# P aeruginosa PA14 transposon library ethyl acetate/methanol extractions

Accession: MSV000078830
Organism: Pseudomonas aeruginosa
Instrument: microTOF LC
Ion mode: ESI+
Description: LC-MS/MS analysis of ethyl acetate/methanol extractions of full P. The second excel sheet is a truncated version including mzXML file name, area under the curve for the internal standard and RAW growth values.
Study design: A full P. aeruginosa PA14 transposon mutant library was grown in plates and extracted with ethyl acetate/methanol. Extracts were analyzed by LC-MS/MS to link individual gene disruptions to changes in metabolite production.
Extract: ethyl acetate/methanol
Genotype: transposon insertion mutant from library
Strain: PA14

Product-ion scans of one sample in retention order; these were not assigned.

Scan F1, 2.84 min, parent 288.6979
strong (>30%): 223.158 178.135 116.077 110.074
medium (5-30%): 277.013 251.159 242.040 225.160 224.153 222.186 220.110 206.133 155.124 138.081 112.080 111.078 108.068 97.078 95.063 93.046 83.060 70.066

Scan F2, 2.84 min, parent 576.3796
strong (>30%): 251.155 229.158 223.160 211.146 183.152
medium (5-30%): 352.158 328.203 327.220 326.206 324.255 321.392 235.109 234.123 221.749 213.093 203.100 188.118 178.137 129.069 127.124 120.085 110.080

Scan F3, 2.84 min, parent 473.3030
strong (>30%): 229.159 217.141
medium (5-30%): 449.225 424.147 376.227 354.170 339.124 337.178 333.164 327.158 315.149 263.146 247.058 245.129 230.150 226.127 198.126 195.114 183.159 181.138 169.137 116.069

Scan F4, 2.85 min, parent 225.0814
strong (>30%): 207.061 179.063
medium (5-30%): 210.099 208.055 197.074 196.095 181.076 180.064 154.039 153.048 152.053 151.047 100.116
weak (<5%): 221.095 178.046 169.087 141.960 121.030

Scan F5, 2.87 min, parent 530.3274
strong (>30%): 229.158
medium (5-30%): 230.162 217.134 155.083 127.089
weak (<5%): 383.234 376.222 302.154 286.179 284.141 274.160 245.134 183.152 120.084 70.066

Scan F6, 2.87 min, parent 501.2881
strong (>30%): 337.229 261.128 230.116 217.134 183.149 155.083
medium (5-30%): 484.285 476.253 366.216 365.220 318.142 269.162 252.135 245.135 240.172 233.126 229.101 213.091 184.080 136.079 133.062 70.068

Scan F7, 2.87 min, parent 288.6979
strong (>30%): 223.157 178.137 110.077
medium (5-30%): 252.155 251.146 234.127 233.149 228.183 224.158 206.136 179.140 177.111 167.087 165.157 161.111 159.070 116.071 111.076 95.061 83.058 70.068 69.074

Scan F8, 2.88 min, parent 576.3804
strong (>30%): 223.159 211.146
medium (5-30%): 513.256 433.292 427.711 397.155 388.150 327.211 326.210 322.169 287.183 251.149 250.128 245.103 229.157 206.129 188.118 183.152 178.138 138.071 137.089 110.073

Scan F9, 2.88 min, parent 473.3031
strong (>30%): 229.157
medium (5-30%): 426.236 376.238 318.678 313.691 305.181 303.169 267.287 264.133 258.155 248.046 247.143 247.057 244.007 230.161 218.138 212.183 201.134 183.147 174.054 159.086 148.077

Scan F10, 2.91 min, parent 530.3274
strong (>30%): 229.158
medium (5-30%): 284.142 230.159 155.085 127.090
weak (<5%): 302.150 274.156 217.134 120.083 70.067

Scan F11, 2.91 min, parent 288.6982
strong (>30%): 223.158 178.138 110.073
medium (5-30%): 251.151 242.188 224.160 211.153 206.128 183.159 181.109 179.136 163.091 156.086 153.106 146.067 145.052 132.076 123.058 116.068 111.076 93.045

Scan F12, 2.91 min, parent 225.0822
strong (>30%): 207.057 179.063
medium (5-30%): 208.069 197.070 181.075 180.063 171.053 170.066 169.081 159.062 153.051 152.054

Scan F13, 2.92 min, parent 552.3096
strong (>30%): 439.196 326.197 229.157 211.148
medium (5-30%): 442.200 440.193 408.201 403.186 364.195 342.235 341.180 331.107 296.135 293.176 268.064 230.087 217.085 213.149 195.078 184.100 183.158 177.060

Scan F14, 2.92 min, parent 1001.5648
strong (>30%): 772.397 594.327 484.277 365.216 337.218 261.123 252.133 233.134 230.116 211.144 155.082
medium (5-30%): 742.375 408.189 399.189 390.174 387.209 366.223 245.140 240.170 234.132 217.136 183.153

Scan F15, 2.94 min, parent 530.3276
strong (>30%): 229.158 155.084
medium (5-30%): 302.152 284.140 230.161 127.089
weak (<5%): 376.216 371.211 274.158 245.131 231.166 217.138 183.149 128.096 120.083 70.067

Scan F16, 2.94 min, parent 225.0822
strong (>30%): 179.062
medium (5-30%): 208.060 207.058 197.074 196.086 181.078 180.065 171.057
weak (<5%): 182.078 164.142 152.057 151.039 135.097 130.033 128.055

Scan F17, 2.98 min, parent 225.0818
strong (>30%): 207.057 179.062
medium (5-30%): 208.059 197.076 180.066 152.050
weak (<5%): 212.053 206.173 199.073 198.074 196.104 181.078 171.057 130.048

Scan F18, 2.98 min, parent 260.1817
strong (>30%): 175.066 172.081 159.071
medium (5-30%): 242.127 200.096 186.067 185.079 184.075 102.090 95.048

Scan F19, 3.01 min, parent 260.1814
strong (>30%): 244.077 202.102 198.090 188.079 176.069 175.066 168.077 159.070 148.077 147.078
medium (5-30%): 211.107 204.110 203.118 186.099 150.062 120.057

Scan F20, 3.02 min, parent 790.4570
strong (>30%): 383.231 229.156
medium (5-30%): 627.343 531.304 530.288 505.242 414.852 409.198 408.189 390.180 384.229 318.155 286.184 262.134 261.126 234.133 233.131 230.161 217.137 155.081 136.076
weak (<5%): 654.781

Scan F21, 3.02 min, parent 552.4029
strong (>30%): 229.159
medium (5-30%): 549.378 511.208 478.195 454.305 451.280 440.246 342.241 321.174 308.105 306.223 246.122 244.126 230.121 212.109 211.151 207.034 203.109 186.121 183.152 163.091 137.082

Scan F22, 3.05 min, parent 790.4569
strong (>30%): 383.230 286.175 229.155
medium (5-30%): 562.267 531.309 530.301 505.240 408.193 384.234 365.206 337.219 262.121 261.124 252.140 245.133 233.131 230.158 217.136 155.082 136.079
weak (<5%): 506.241 302.161

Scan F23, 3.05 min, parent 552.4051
strong (>30%): 229.155 211.146 183.151
medium (5-30%): 525.457 379.125 342.241 324.240 322.169 295.089 230.160 218.138 213.088
weak (<5%): 439.292 421.268 343.256 337.213 307.222 306.204 270.192 251.147 244.126 127.056

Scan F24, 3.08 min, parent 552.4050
strong (>30%): 229.157 211.146 183.152
medium (5-30%): 342.243 324.227 230.155 212.146 184.152 86.097 70.068
weak (<5%): 439.302 436.149 403.173 306.226 296.235 214.968 190.037 167.157 155.161 129.105 122.063 115.088

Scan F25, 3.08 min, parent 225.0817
strong (>30%): 207.058 179.062
medium (5-30%): 197.070 180.065 153.044 152.051
weak (<5%): 219.071 208.061 198.090 178.047 171.057 170.062

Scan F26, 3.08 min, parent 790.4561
strong (>30%): 383.228 286.180 229.155
medium (5-30%): 530.291 409.184 408.193 391.184 390.186 384.236 337.224 261.125 245.131 233.132 230.154 155.081 120.083
weak (<5%): 531.295 505.241 481.238 234.125 217.137 127.089

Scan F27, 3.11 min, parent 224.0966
strong (>30%): 207.060 179.064
medium (5-30%): 208.061 197.074 181.075 180.063 152.053
weak (<5%): 171.062 170.062 153.051 130.041 128.050

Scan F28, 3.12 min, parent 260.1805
strong (>30%): 175.065
medium (5-30%): 258.206 242.149 236.009 216.110 214.118 202.109 198.090 186.087 184.083 176.066 172.075 159.065 158.059 146.060 138.076 132.084 104.057
weak (<5%): 189.075 147.071

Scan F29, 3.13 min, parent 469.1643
strong (>30%): 246.065
medium (5-30%): 412.286 317.041 302.138 298.061 282.161 264.067 262.010 248.063 247.061 245.033 211.154 207.034
weak (<5%): 388.226 323.130 315.149 256.050 255.204 242.208 233.119 226.165 196.157

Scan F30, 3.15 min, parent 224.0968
strong (>30%): 207.058 179.063
medium (5-30%): 208.059 197.071 181.076 180.065 153.050 152.050
weak (<5%): 196.083 171.062 170.063 169.074 128.053

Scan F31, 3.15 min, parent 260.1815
strong (>30%): 175.064
medium (5-30%): 258.141 242.158 202.084 200.059 193.045 188.074 187.873 186.078 176.069 173.092 172.075 162.059 160.069 159.073 147.069 146.064 144.041 118.061 104.053

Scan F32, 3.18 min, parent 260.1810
strong (>30%): 175.063
medium (5-30%): 258.148 242.164 214.137 198.099 188.080 186.087 184.075 176.071 174.066 172.078 162.050 160.072 159.075 148.069 147.070 144.079 132.076

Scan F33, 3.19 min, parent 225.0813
strong (>30%): 207.057 179.062
medium (5-30%): 208.058 197.069 180.065 178.039 153.048 152.050
weak (<5%): 198.081 194.082 190.925 181.078 171.048 170.058 158.067 154.054 130.062 129.054

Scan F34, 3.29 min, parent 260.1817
strong (>30%): 175.067
medium (5-30%): 189.085 188.071 187.096 186.096 184.071 176.069 172.079 162.058 161.046 159.072 147.068 146.062 134.057 129.061
weak (<5%): 258.185 242.102 228.105 202.093 158.067 144.041

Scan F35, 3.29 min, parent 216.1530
strong (>30%): 159.071
medium (5-30%): 160.074 158.059 131.089 130.070
weak (<5%): 177.043 172.078

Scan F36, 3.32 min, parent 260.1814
strong (>30%): 175.067 159.069
medium (5-30%): 258.177 241.257 188.077 186.091 176.070 173.970 173.096 172.085 163.066 158.059 147.066 146.064 133.050 130.070 117.059 83.062
weak (<5%): 252.958 202.115 174.066 144.041

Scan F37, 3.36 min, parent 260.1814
strong (>30%): 188.066 175.067 159.071
medium (5-30%): 258.175 202.087 190.104 189.094 186.092 176.076 174.075 172.076 163.085 162.061 160.069 158.063 148.069 147.070 146.061 133.052 84.960
weak (<5%): 170.066 146.916

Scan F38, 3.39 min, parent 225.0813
strong (>30%): 179.063
medium (5-30%): 208.061 207.057 197.071 180.065 171.058 153.049 152.051
weak (<5%): 170.065 159.067 130.042

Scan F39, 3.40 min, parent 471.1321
strong (>30%): 247.049
medium (5-30%): 381.037 318.040 314.153 295.219 263.052 255.049 250.188 250.117 249.065 248.052 246.152 244.165 237.116 226.059 225.073 210.218 209.056 207.061 195.113 143.124 70.068

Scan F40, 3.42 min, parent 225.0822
strong (>30%): 207.057 179.063
medium (5-30%): 208.059 197.073 180.064 171.056 153.048 152.052
weak (<5%): 170.064

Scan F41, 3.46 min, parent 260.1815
strong (>30%): 175.065
medium (5-30%): 188.072 186.090 176.067 172.074 159.069 147.073
weak (<5%): 215.098 214.118 198.089 190.080 185.087 177.043 162.050 160.072 158.062 146.067 144.086 131.067 130.069 119.074 105.047

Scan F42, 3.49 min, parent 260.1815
strong (>30%): 188.072 176.073 175.064 159.070
medium (5-30%): 258.171 242.158 226.021 198.090 189.078 187.066 186.092 184.075 179.059 172.078 162.057 158.059 147.069 146.065 133.060 130.067
weak (<5%): 201.079 161.071

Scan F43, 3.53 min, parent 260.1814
strong (>30%): 175.065
medium (5-30%): 258.154 189.079 188.073 186.082 176.073 172.074 162.055 159.070 147.066 146.062
weak (<5%): 216.100 214.128 203.091 200.110 191.146 174.080 173.091 158.064 144.041 130.068 117.066

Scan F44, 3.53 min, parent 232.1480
strong (>30%): 175.068
medium (5-30%): 230.154 212.917 188.022 187.088 185.088 180.041 176.081 174.054 147.071 146.070 130.062 118.068

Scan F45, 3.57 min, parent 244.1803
strong (>30%): 242.156 172.079 159.070
medium (5-30%): 212.118 211.997 200.068 185.088 184.080 175.067 162.132 162.050 161.070 160.069 158.067 156.086 130.062 101.955 84.087

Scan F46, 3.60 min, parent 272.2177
strong (>30%): 270.184 185.086 184.078 172.077 159.070
medium (5-30%): 252.118 244.126 202.107 199.101 188.074 186.091 173.090 170.066 168.081 167.153 165.895 160.077 147.071 146.068 142.082 86.098 84.081

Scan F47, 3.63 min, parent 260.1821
strong (>30%): 175.066 147.071
medium (5-30%): 258.177 202.090 189.075 188.077 186.088 176.068 172.080 162.060 159.071 146.061 92.064
weak (<5%): 213.112 187.090 177.071 173.084 171.065 163.058 158.064 148.071 129.061

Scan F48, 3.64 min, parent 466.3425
strong (>30%): 412.283 338.257 337.250 319.239 213.164 209.134
medium (5-30%): 414.302 413.293 320.246 318.210 309.254 293.229 244.166 239.172 227.152 225.162 224.156 211.150 210.131 199.153 161.138 157.101

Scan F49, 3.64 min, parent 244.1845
strong (>30%): 242.159 172.075 159.070
medium (5-30%): 199.131 188.074 186.059 184.078 177.044 175.064 174.057 173.084 168.085 162.054 161.078 160.072 158.179 158.067 154.070 147.070 146.075 125.074 116.054

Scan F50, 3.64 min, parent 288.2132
strong (>30%): 286.183 270.192 184.072 175.061 172.081 159.072 147.077
medium (5-30%): 271.164 240.139 233.148 200.076 196.139 185.088 183.064 174.079 173.074 171.068 162.063 160.078 146.067 130.069 117.066

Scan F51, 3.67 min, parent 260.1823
strong (>30%): 175.065 159.068
medium (5-30%): 189.076 188.075 186.088 176.073 172.078 162.060 160.075 158.065 148.076 147.070 146.061
weak (<5%): 226.132 199.096 198.092 187.061 184.081 177.050 173.077 130.066 105.034

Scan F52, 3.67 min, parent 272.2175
strong (>30%): 270.187 185.085 184.079 175.063 172.077 159.069
medium (5-30%): 215.108 191.975 189.080 186.089 174.079 173.080 170.066 168.085 161.085 160.068 158.062 154.070 143.071 134.054 131.089 120.054

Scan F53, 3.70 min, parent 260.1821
strong (>30%): 175.065 159.071
medium (5-30%): 258.179 188.071 186.092 176.068 173.080 172.081 162.057 158.062 147.068 146.062 130.069
weak (<5%): 202.088 200.097 199.098 198.092 189.072 184.871 184.078 174.054 148.076

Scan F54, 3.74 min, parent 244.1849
strong (>30%): 172.082 159.070
medium (5-30%): 242.156 188.065 186.088 184.083 175.064 173.081 160.072 158.065 145.063
weak (<5%): 229.118 200.105 185.092 176.070 174.054 163.066 146.068 143.071 132.047 131.068 120.043

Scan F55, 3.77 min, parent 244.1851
strong (>30%): 172.078 159.071
medium (5-30%): 242.156 186.097 185.083 184.080 173.081 168.082 160.073 158.064 130.062
weak (<5%): 214.081 213.075 210.089 199.096 183.945 181.094 174.062 147.086 145.060 131.075 105.054

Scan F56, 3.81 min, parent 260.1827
strong (>30%): 186.091 175.066 159.070
medium (5-30%): 188.074 176.069 174.055 172.077 162.058 160.073 158.062 147.070 146.061
weak (<5%): 258.181 214.132 202.093 200.109 198.095 187.092 184.076 173.080 148.075 116.048

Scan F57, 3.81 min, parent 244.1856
strong (>30%): 172.076 159.071
medium (5-30%): 242.153 186.084 185.082 184.081 175.065 173.083 160.072 125.038
weak (<5%): 214.090 200.104 181.095 174.963 158.065 157.051 144.041 132.076 130.070 120.050 113.019

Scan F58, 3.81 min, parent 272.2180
strong (>30%): 270.188 184.080 175.066 172.077 159.071
medium (5-30%): 198.097 186.093 185.080 173.077 168.079 160.073 158.059
weak (<5%): 213.103 188.074 178.045 174.054 170.083 147.070 145.052 130.070 108.067 81.070

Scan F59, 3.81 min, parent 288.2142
strong (>30%): 286.185 270.188 159.069
medium (5-30%): 271.186 230.199 202.256 199.096 198.092 191.066 188.071 186.092 185.080 184.078 176.073 175.067 172.080 161.175 161.077 160.078 158.061 150.085 130.066

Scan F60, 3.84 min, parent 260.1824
strong (>30%): 186.094 175.067 159.072
medium (5-30%): 200.111 188.076 187.097 176.070 172.078 162.057 160.075 158.063 147.070 146.065 130.070
weak (<5%): 258.155 214.123 199.098 198.093 184.080 174.066 173.082 145.050
